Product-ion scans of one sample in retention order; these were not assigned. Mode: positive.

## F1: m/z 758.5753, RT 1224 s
ProductMz: 170.0101 184.0224 188.0820 206.0187 456.3953 530.3702 535.6396 589.6595 739.6902 740.6916
Abund: 4 8 5 100 6 7 6 8 4 16

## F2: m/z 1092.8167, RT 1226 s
ProductMz: 1091.8163 1092.1936 1092.3004 1092.3889 1092.8157 1093.2307
Abund: 19 1 1 1 100 1

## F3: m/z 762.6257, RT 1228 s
ProductMz: 184.0378 480.4515 482.4850 498.4518 500.4504 501.4325 719.7514 720.7906 743.8134 744.7512
Abund: 13 33 35 70 100 8 7 11 8 15

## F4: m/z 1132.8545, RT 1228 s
ProductMz: 478.4401 558.4771 591.5698 609.4548 627.4739 628.6694 645.5563 983.8368 1001.9137 1114.9207
Abund: 2 7 6 45 100 2 3 3 6 23

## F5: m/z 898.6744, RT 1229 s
ProductMz: 232.0889 250.1956 318.1806 336.1671 354.1733 607.4158 720.7502 794.8322 862.8782 880.8077
Abund: 4 1 2 100 44 1 2 1 1 20

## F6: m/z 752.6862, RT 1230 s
ProductMz: 380.4103 425.4296 495.4896 717.8307 734.2653 735.6940 736.4565
Abund: 1 15 8 26 3 100 2

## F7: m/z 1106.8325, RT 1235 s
ProductMz: 1105.8326 1106.1277 1106.2355 1106.3424 1106.4513 1106.8319 1107.2374
Abund: 26 1 1 1 1 100 1

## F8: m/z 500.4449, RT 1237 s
ProductMz: 163.0930 191.1440 231.1570 273.2564 447.4553 455.4847 464.4730 465.5371 482.4514 483.4439
Abund: 7 10 5 6 7 30 7 6 100 12

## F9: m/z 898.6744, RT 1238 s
ProductMz: 232.1339 318.0916 336.1331 354.1541 607.4707 720.6882 800.9641 818.7778 880.7264 881.6097
Abund: 5 2 100 45 12 2 2 2 23 2

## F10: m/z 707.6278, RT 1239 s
ProductMz: 184.0421 352.3390 366.3608 367.3642 384.3311 425.4453 552.6438 648.7474 688.7786 689.7604
Abund: 8 5 100 9 5 22 10 4 4 13

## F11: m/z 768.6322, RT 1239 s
ProductMz: 144.1017 184.0730 236.1489 454.3517 482.3838 487.3734 500.3938 504.3888 736.6068 768.6360
Abund: 1 18 4 4 5 3 42 10 7 100

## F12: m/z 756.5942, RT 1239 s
ProductMz: 104.1066 124.9994 132.1016 168.0780 184.0730 474.3787 488.3929 518.4047
Abund: 8 1 2 3 100 2 2 2

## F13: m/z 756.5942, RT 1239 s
ProductMz: 184.0028 474.4221 488.4944 518.4920 601.6580 615.6858 720.6724 737.9507 738.7107 739.6807
Abund: 88 11 13 23 25 20 9 23 100 9

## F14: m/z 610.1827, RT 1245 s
ProductMz: 147.0655 149.0447 221.0842 266.9989 281.0507 285.0092 299.0613 355.0695 400.9843 415.0361
Abund: 7 10 33 17 23 15 9 100 16 10

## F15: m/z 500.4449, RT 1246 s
ProductMz: 163.0383 191.1183 231.1625 273.1008 290.1661 455.4162 464.4868 465.5308 482.4379 483.5259
Abund: 6 9 6 5 5 29 8 8 100 16

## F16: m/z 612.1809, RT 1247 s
ProductMz: 149.0446 221.0841 223.0805 266.9986 281.0505 283.0475 355.0694 356.0701 357.0671 402.9818
Abund: 14 37 16 15 20 16 58 38 100 17

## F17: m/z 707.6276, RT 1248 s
ProductMz: 184.0419 338.3170 366.3325 367.3311 384.4054 425.4301 426.5068 552.6054 566.6035 689.8085
Abund: 6 7 100 15 6 22 4 11 9 12

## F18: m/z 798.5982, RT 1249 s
ProductMz: 183.9992 184.8426 520.5120 534.5115 636.6840 739.6316 762.8054 779.7434 780.7160 781.6426
Abund: 100 1 2 1 2 2 2 1 22 2

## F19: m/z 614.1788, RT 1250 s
ProductMz: 283.0861 355.0423 356.0923 357.0616 358.0501 359.0368 373.1195 375.1588 581.2593 597.0720
Abund: 5 19 26 100 49 71 5 4 10 8

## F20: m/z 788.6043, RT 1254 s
ProductMz: 183.9635 184.9740 186.0439 505.3239 506.3660 523.5819 524.4249 770.7824
Abund: 100 30 11 2 1 1 1 7

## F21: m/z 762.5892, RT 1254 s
ProductMz: 183.9822 184.9893 185.9548 480.4057 482.4839 498.4280 500.5073 744.7911
Abund: 100 21 7 2 2 4 5 4

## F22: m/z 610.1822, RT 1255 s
ProductMz: 147.0654 149.0446 221.0840 266.9986 281.0505 285.0089 299.0611 355.0692 400.9839 415.0358
Abund: 8 11 33 17 23 13 9 100 16 10

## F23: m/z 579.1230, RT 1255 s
ProductMz: 221.1276 281.1977 308.2878 355.1033 357.0312 417.1367 491.1037 560.5771 561.4659 562.5486
Abund: 18 13 15 23 39 33 22 100 98 15

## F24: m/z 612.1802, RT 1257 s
ProductMz: 149.0446 221.0840 223.0805 266.9985 281.0505 283.0477 355.0695 356.0702 357.0671 402.9819
Abund: 16 38 15 16 19 15 61 35 100 19

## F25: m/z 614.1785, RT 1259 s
ProductMz: 221.0837 223.0804 268.9955 283.0478 355.0688 356.0699 357.0668 358.0671 359.0651 404.9787
Abund: 31 35 26 24 21 22 100 48 61 21

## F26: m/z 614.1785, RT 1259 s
ProductMz: 223.0716 283.0612 355.0707 356.0608 357.0734 358.0484 359.0295 373.1465 581.1038 597.0390
Abund: 6 5 21 28 100 53 77 5 10 9

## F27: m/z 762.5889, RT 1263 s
ProductMz: 184.0242 185.0069 186.0424 478.4768 480.4885 498.3989 500.4905 502.4857 744.1114 744.8078
Abund: 100 23 6 3 3 4 4 6 4 7

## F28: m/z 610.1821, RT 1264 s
ProductMz: 147.0654 149.0446 221.0840 266.9986 281.0504 285.0090 299.0612 355.0693 400.9839 415.0357
Abund: 8 10 32 17 23 14 9 100 15 10

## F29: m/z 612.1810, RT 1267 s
ProductMz: 149.0445 221.0839 223.0803 266.9985 281.0503 283.0473 355.0691 356.0697 357.0668 402.9816
Abund: 18 44 17 24 24 20 64 39 100 24

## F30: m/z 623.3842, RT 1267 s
ProductMz: 511.3451 567.4111 605.6812 606.6539
Abund: 12 100 5 17

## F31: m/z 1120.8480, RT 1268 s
ProductMz: 143.0700 1120.8453
Abund: 2 100

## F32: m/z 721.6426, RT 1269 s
ProductMz: 184.0440 352.3208 366.3557 380.3494 381.3240 398.3558 439.4551 566.5704 662.7207 703.7662
Abund: 15 4 3 100 9 6 22 7 4 4

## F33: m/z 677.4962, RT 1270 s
ProductMz: 136.0615 137.0649 151.0611
Abund: 27 2 100

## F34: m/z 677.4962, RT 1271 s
ProductMz: 150.9844 421.1702 423.3835 536.5983 633.4749 634.5547 640.7346 641.6588 658.6868 659.6582
Abund: 100 2 2 3 5 2 2 3 13 19

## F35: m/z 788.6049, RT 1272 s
ProductMz: 184.0091 185.0360 186.0110 421.4753 523.4212 524.5402 546.4683 564.4928 663.7279 770.7589
Abund: 100 25 10 3 2 2 2 5 4 12

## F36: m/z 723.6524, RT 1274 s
ProductMz: 380.4568 381.4461 382.4399 393.4489 398.4457 399.4530 411.4877 439.5068 663.6962
Abund: 93 100 9 3 5 6 4 18 8

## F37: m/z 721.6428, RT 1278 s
ProductMz: 366.3655 378.4067 380.3793 381.3649 398.3729 439.4433 440.4682 662.7158 663.7057
Abund: 3 2 100 27 6 22 7 5 2

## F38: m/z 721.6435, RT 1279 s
ProductMz: 184.0589 366.3550 378.3922 380.3344 381.3116 398.3373 439.3854 440.4175 662.6423 663.7459
Abund: 2 3 3 100 20 5 21 5 4 2

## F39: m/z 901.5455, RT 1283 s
ProductMz: 605.2820 623.2723 855.7299 873.6532 883.5404 884.5031
Abund: 64 34 2 19 100 3

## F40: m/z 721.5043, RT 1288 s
ProductMz: 116.0700 184.0729 380.3155 439.3896 495.2377 496.2444 551.3091 566.5248 607.3775 676.8557
Abund: 11 39 100 20 15 17 7 7 11 6

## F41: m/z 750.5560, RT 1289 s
ProductMz: 184.0729 185.0763 206.8461 486.3810 488.3963 495.2624 498.3765 500.3910 551.3339 607.3907
Abund: 100 22 12 25 21 31 76 57 53 34

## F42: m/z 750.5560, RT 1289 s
ProductMz: 183.9994 468.4857 482.4200 486.4938 498.4476 500.5042 607.4127 663.5541 731.9341 732.7361
Abund: 8 8 6 13 24 10 14 100 9 29

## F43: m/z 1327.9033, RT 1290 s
ProductMz: 495.3381 496.3425 551.3560 552.3755 553.4670 607.4807 608.5717 663.5068 664.5246 665.5659
Abund: 22 23 15 23 11 27 37 52 100 48

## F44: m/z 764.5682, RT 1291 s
ProductMz: 102.1273 124.9998 184.0730 185.0766 186.0774
Abund: 20 1 100 25 10

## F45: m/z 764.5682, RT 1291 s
ProductMz: 183.9865 185.0146 186.0728 486.4412 500.4991 511.2922 584.5940 609.6356 745.8256 746.8697
Abund: 100 25 3 2 5 2 2 9 5 10

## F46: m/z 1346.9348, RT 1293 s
ProductMz: 719.7202 859.8129 916.6167 918.9555 926.6760 1025.6897 1183.0005 1314.7970 1329.0692
Abund: 7 4 16 24 12 14 11 8 100

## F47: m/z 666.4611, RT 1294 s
ProductMz: 441.2082 442.2097 496.2694 497.2710 498.2736 552.3315 553.3342 554.3367 610.3989 648.5919
Abund: 14 8 34 100 100 9 54 89 29 13

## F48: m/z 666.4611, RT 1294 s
ProductMz: 552.5093 553.3839 554.3804 608.6034 609.5714 610.4269 611.0427 630.6396 647.7402 648.6555
Abund: 2 10 14 4 37 100 4 1 2 18

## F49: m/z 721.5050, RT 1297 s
ProductMz: 116.0388 176.7863 184.0733 380.3158 439.3920 475.9516 495.2421 496.2398 552.3120 566.5203
Abund: 9 9 100 64 15 8 35 22 18 29

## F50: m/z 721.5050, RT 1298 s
ProductMz: 184.0599 380.2769 381.3638 439.5040 565.5576 566.6157 580.6367 663.4828 702.6449 703.7015
Abund: 26 97 9 18 36 100 13 9 14 33

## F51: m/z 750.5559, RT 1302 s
ProductMz: 144.1001 196.1919 296.8316 304.7064 495.2242 498.3905 499.2249 500.3895 551.3120 575.0178
Abund: 52 52 44 43 51 65 50 75 100 47

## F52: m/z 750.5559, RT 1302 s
ProductMz: 498.5099 500.4912 581.6956 607.5890 609.7323 625.6162 663.6194 714.8961 731.9791 732.8047
Abund: 21 11 11 11 26 15 93 11 29 100

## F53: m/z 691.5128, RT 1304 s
ProductMz: 149.9820 150.9586 423.3835 523.4542 549.5152 550.5261 655.6898 672.6625 673.6839 674.6390
Abund: 15 100 2 2 6 42 3 12 22 2

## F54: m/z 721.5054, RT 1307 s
ProductMz: 184.1413 380.3522 439.4844 565.7025 566.6364 579.6740 580.6212 685.7123 702.7939 703.6738
Abund: 4 28 7 13 27 23 100 5 15 34

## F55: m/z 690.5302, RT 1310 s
ProductMz: 150.0654 162.0527 164.0346 165.0168 549.5460 671.7589 672.6079
Abund: 2 1 100 1 10 2 7

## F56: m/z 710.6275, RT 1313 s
ProductMz: 366.3403 440.4406 474.4975 486.4894 488.4794 489.4645 665.6081 674.7089 691.7610 692.7180
Abund: 3 2 1 13 100 8 2 2 3 21

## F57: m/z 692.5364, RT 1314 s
ProductMz: 164.0927 165.0845 165.0969 692.5361
Abund: 17 1 5 100

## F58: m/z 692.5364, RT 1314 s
ProductMz: 162.1021 164.0643 165.0304 166.0174 674.7956
Abund: 1 100 30 1 3

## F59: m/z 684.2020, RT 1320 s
ProductMz: 149.0446 207.0320 221.0841 225.0425 281.0504 341.0172 355.0694 359.0277 400.9841 429.0879
Abund: 16 13 39 14 17 100 52 41 12 31

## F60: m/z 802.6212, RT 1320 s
ProductMz: 184.0145 185.1125 186.0434 524.3977 783.8281 784.8488
Abund: 100 25 10 1 1 8

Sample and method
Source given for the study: soil microbial community
Instrument: LTQ Orbitrap Velos Pro
Study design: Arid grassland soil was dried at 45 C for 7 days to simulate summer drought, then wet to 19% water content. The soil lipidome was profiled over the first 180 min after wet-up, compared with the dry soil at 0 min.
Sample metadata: material: arid grassland soil; time: 180 min after wet-up; treatment: rewetting with water to 19% gravimetric water; method: LC-MS/MS positive mode, reversed-phase lipidomics
Dataset: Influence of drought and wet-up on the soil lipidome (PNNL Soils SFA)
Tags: soil lipidomics, drought, wet-up
Accession: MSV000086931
